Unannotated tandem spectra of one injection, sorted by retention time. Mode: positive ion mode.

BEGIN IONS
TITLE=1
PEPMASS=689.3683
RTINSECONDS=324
126.0260 7
146.0638 10
159.1220 3
174.0585 7
192.0691 14
199.1521 3
208.0668 6
209.1358 4
213.1677 3
227.1466 9
227.1817 3
228.1484 2
318.2080 4
319.2434 12
320.2477 2
337.2550 38
338.2578 11
352.1584 3
462.2690 100
463.2716 32
464.2693 7
653.3246 4
END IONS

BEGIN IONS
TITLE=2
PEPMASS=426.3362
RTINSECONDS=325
107.0895 6
119.0892 5
133.1045 6
135.1201 6
145.1048 6
147.1204 9
159.1203 9
161.1360 10
199.1512 7
207.1402 5
211.1524 4
213.1670 11
231.1767 5
245.1565 7
247.1717 12
259.1719 5
261.1859 7
337.2560 8
355.2658 100
356.2693 23
373.2760 36
374.2798 7
END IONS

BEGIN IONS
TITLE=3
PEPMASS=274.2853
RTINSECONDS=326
70.0708 13
85.1059 3
88.0802 61
91.0589 3
93.0731 3
102.0956 20
105.0722 6
106.0696 3
106.0907 40
107.0912 6
111.0863 3
119.0896 4
131.0880 3
133.1056 3
147.1206 4
149.1003 3
159.1182 3
212.2422 5
230.2509 27
256.2675 100
257.2708 17
END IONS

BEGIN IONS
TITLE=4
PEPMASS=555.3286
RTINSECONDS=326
85.0332 97
105.0742 17
119.0901 17
122.0310 23
130.0537 19
130.0901 75
133.1050 24
144.1061 60
147.1201 17
164.0408 33
183.0679 26
189.1670 32
203.1816 35
231.1775 21
243.1488 20
269.2275 14
274.1145 43
277.0920 15
333.2102 100
334.2145 24
378.2668 17
426.2689 19
END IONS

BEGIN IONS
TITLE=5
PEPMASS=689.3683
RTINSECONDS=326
126.0253 12
146.0636 14
174.0581 7
192.0686 14
199.1507 4
208.0664 8
213.1664 4
227.1463 9
227.1811 3
229.1600 4
318.2093 27
319.2115 6
319.2443 12
337.2551 43
338.2573 9
355.2691 4
431.2914 9
459.2856 4
462.2694 100
463.2708 31
464.2692 7
653.3253 4
END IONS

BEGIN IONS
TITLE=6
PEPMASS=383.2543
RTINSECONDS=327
81.0754 33
93.0763 23
95.0902 35
98.0645 25
121.1053 27
126.0930 30
147.1203 34
151.0786 31
154.1263 24
159.1202 23
161.1344 26
163.0797 24
215.1801 24
275.2049 23
346.2768 100
350.3122 50
363.3001 93
364.3045 29
365.3189 27
366.3102 42
367.3259 28
381.3151 51
END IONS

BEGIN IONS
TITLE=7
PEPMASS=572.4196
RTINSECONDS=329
99.0854 2
103.0791 13
117.0956 8
131.0740 100
132.0777 7
175.1376 4
189.1166 10
247.1560 4
492.3350 4
505.3370 18
END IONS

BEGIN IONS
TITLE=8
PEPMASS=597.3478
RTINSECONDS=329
116.0749 6
124.0802 7
180.1057 90
181.1086 41
210.0948 51
211.0978 7
228.1047 11
238.0890 100
239.0919 19
256.0988 22
303.1732 36
304.1760 39
305.1776 7
323.1778 46
324.1812 11
337.2560 8
343.1682 10
344.1724 16
345.1811 8
351.1726 21
462.2681 15
469.2548 16
END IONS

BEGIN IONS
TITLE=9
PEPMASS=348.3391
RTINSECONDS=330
91.0591 80
92.0643 4
95.0902 7
109.1030 4
119.0909 5
123.0861 5
131.0900 5
133.1056 6
151.1166 5
256.2670 100
257.2700 9
END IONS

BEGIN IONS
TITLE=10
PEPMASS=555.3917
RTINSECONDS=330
59.0548 2
85.0338 5
85.0690 3
103.0806 19
115.0789 3
117.0957 4
120.0845 8
131.0746 100
132.0768 9
133.1050 2
135.1204 2
166.0905 17
171.1026 3
189.1177 4
277.0906 5
333.2121 3
337.2584 2
425.3111 2
455.3150 22
456.3178 6
520.3499 2
523.3525 4
END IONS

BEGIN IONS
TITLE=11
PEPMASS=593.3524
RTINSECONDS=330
124.0797 7
180.1055 100
181.1086 11
303.1731 59
304.1763 11
343.1678 17
344.1740 11
345.1773 2
468.2514 11
469.2543 3
END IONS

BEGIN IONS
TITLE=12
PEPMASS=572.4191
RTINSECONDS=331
103.0798 16
117.0947 6
131.0744 100
132.0779 9
175.1365 5
189.1161 8
247.1559 3
505.3356 11
555.3763 2
END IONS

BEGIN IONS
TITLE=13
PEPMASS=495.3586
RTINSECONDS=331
84.0856 11
85.0343 9
128.0742 15
128.1118 11
130.0901 15
147.1208 9
149.0993 16
166.1621 16
183.1894 31
189.1316 9
192.1405 10
255.1740 100
256.1765 18
320.2250 15
331.2281 19
334.2423 17
432.3132 21
449.3381 13
477.3333 45
478.3411 14
492.3310 18
493.3290 9
END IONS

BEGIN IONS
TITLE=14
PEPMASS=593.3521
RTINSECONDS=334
124.0798 6
180.1055 100
181.1088 11
303.1729 51
304.1764 10
343.1675 9
344.1738 6
345.1810 2
468.2509 7
469.2536 2
470.2657 3
END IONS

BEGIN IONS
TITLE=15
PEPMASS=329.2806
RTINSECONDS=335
93.0731 34
95.0901 44
107.0897 53
109.1065 87
121.1058 32
147.1209 36
149.1009 28
151.1169 23
170.1564 45
171.1210 28
186.2267 100
188.1675 71
268.1246 22
END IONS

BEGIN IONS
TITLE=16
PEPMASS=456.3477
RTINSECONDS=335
85.0331 100
95.0896 14
107.0904 14
109.1053 12
119.0896 11
121.1051 33
133.1044 11
135.1209 40
144.1052 32
145.1070 10
147.1210 15
149.1004 23
149.1365 17
159.1212 10
161.1356 14
165.1307 10
259.2092 21
263.0849 9
277.2196 85
278.2231 20
361.2392 18
379.2501 24
END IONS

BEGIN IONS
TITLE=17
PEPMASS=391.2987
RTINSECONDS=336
105.0751 14
107.0898 21
121.1055 20
133.1049 18
145.1059 21
147.1205 37
159.1199 20
161.1362 26
173.1371 15
187.1519 15
199.1522 19
201.1677 25
213.1684 24
215.1825 100
216.1864 16
261.1866 15
309.2589 32
327.2704 78
328.2742 22
337.2537 22
355.2661 52
373.2768 20
END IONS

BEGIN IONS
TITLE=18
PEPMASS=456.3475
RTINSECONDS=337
85.0333 100
93.0748 9
95.0896 15
107.0896 9
109.1050 11
121.1051 27
133.1054 11
135.1209 31
144.1058 27
147.1199 14
149.1002 55
149.1369 14
159.1209 11
161.1366 13
165.1306 10
189.1311 20
259.2078 14
277.2187 61
278.2227 14
351.2526 20
361.2398 13
379.2493 18
END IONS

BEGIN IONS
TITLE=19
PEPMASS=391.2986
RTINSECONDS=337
93.0747 18
95.0911 21
107.0907 31
119.0899 28
121.1036 26
133.1050 28
135.1208 28
145.1043 22
147.1211 57
149.1361 17
159.1208 29
161.1361 34
199.1519 25
201.1675 33
213.1664 26
215.1829 100
261.1889 16
309.2608 32
327.2707 93
328.2742 18
337.2549 26
355.2645 48
END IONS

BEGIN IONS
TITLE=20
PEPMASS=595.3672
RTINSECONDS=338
124.0798 4
162.0590 3
180.1054 100
181.1087 12
303.1732 39
304.1756 8
305.1887 4
343.1678 6
344.1747 4
345.1812 2
457.2584 6
462.2691 2
468.2508 5
470.2657 3
END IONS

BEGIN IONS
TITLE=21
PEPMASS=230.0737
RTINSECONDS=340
115.0583 6
130.0323 22
140.0542 4
147.0318 5
154.0686 5
156.0855 9
158.0638 38
168.0828 5
169.0562 48
170.0612 9
174.0408 25
175.0275 4
182.0651 4
184.0264 4
184.0802 4
186.0400 4
196.0827 4
197.0847 6
202.0358 100
202.0718 7
203.0399 9
215.0432 7
END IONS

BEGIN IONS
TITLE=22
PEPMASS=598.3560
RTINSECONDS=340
126.0255 4
146.0641 19
162.0589 100
163.0613 7
180.1053 83
181.1083 8
190.0536 44
191.0572 5
208.0639 66
209.0666 9
227.1458 4
228.1060 4
303.1730 19
304.1753 5
305.1848 4
319.2427 4
337.2550 11
355.2663 9
356.2676 4
457.2585 4
462.2690 17
463.2698 4
END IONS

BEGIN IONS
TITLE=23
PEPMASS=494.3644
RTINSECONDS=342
85.0334 55
86.0362 4
111.0489 2
123.0482 93
124.0513 7
137.0638 6
144.1061 16
149.0639 5
149.0992 3
163.0793 5
165.0938 2
177.0934 2
305.2502 22
306.2538 5
315.2340 3
333.2452 100
334.2488 26
335.2509 3
351.2577 3
357.2454 2
435.2767 21
436.2797 7
END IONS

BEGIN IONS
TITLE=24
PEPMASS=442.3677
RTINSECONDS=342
81.0745 5
83.0908 5
85.0333 100
86.0374 5
95.0905 8
97.1069 4
109.1060 7
111.1215 4
121.1055 4
123.1216 5
135.1213 3
144.1060 26
147.1203 7
149.0996 6
149.1366 3
161.1360 5
163.1520 4
175.1524 3
189.1313 3
245.2280 5
263.2394 8
365.2712 6
END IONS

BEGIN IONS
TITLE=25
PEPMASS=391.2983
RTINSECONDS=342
105.0748 21
119.0897 13
121.1051 16
133.1057 30
135.1208 15
145.1049 25
147.1201 31
149.1365 16
159.1211 46
161.1360 35
173.1364 15
199.1517 26
201.1671 25
213.1663 18
215.1820 22
309.2619 31
319.2451 14
327.2715 37
337.2547 28
355.2653 100
356.2684 21
373.2771 22
END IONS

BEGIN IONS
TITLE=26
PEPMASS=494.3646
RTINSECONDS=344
85.0334 44
123.0480 89
124.0508 9
126.0275 4
135.1195 5
137.0645 7
144.1046 10
147.1200 5
149.0644 6
149.0998 19
150.1033 5
163.0795 6
165.0943 14
175.1156 5
189.1301 10
203.1459 6
305.2509 33
306.2502 7
333.2457 100
334.2493 24
435.2762 21
436.2824 9
END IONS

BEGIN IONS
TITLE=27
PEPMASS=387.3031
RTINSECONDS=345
81.0746 26
95.0897 32
105.0740 43
107.0899 33
109.1054 28
119.0903 37
133.1050 53
135.1205 52
145.1058 45
147.1215 82
149.1350 35
157.1053 31
159.1193 100
161.1362 100
173.1365 44
175.1153 31
177.1308 29
185.1369 33
199.1510 35
213.1684 40
337.2530 38
369.2816 82
END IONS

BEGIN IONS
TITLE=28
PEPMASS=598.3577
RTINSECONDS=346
109.1052 2
126.0261 3
161.1355 3
162.0587 100
163.0614 10
180.1075 10
190.0528 45
191.0576 5
199.1525 3
208.0642 63
209.0654 6
228.1046 3
303.1741 2
319.2451 3
337.2560 12
338.2612 3
355.2673 9
356.2682 4
462.2707 15
463.2710 5
464.2795 2
595.3472 3
END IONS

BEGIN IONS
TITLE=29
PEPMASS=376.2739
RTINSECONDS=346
107.0892 5
125.0741 6
126.0581 6
133.1040 5
147.1212 6
161.1366 5
201.1684 5
208.1479 16
209.1320 54
210.1184 8
218.1327 23
219.1168 8
275.1783 30
276.1821 6
292.2044 98
293.1900 53
294.1958 5
302.1889 100
303.1915 18
357.2797 11
358.2487 11
358.2868 6
END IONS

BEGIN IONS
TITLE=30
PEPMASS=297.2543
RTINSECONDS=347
67.0596 23
79.0590 25
81.0747 58
91.0580 22
93.0743 42
95.0902 100
105.0738 19
107.0903 33
109.1057 76
119.0889 29
121.1047 43
123.1194 17
131.0898 17
133.1055 32
135.1208 46
145.1047 23
147.1213 23
149.1366 18
151.1159 28
161.1368 25
163.1169 17
279.2357 30
END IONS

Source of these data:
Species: Mus musculus
Mass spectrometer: impact
Study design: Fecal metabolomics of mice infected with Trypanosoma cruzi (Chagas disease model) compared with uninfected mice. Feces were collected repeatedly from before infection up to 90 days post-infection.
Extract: 50% methanol
Time: day 90 post-infection
Treatment: uninfected control
Material: feces
Latitude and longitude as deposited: 32.84 N, 117.26 W
Health: healthy
Method: LC-MS C18 positive ESI, maXis Impact
Infection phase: post
Repository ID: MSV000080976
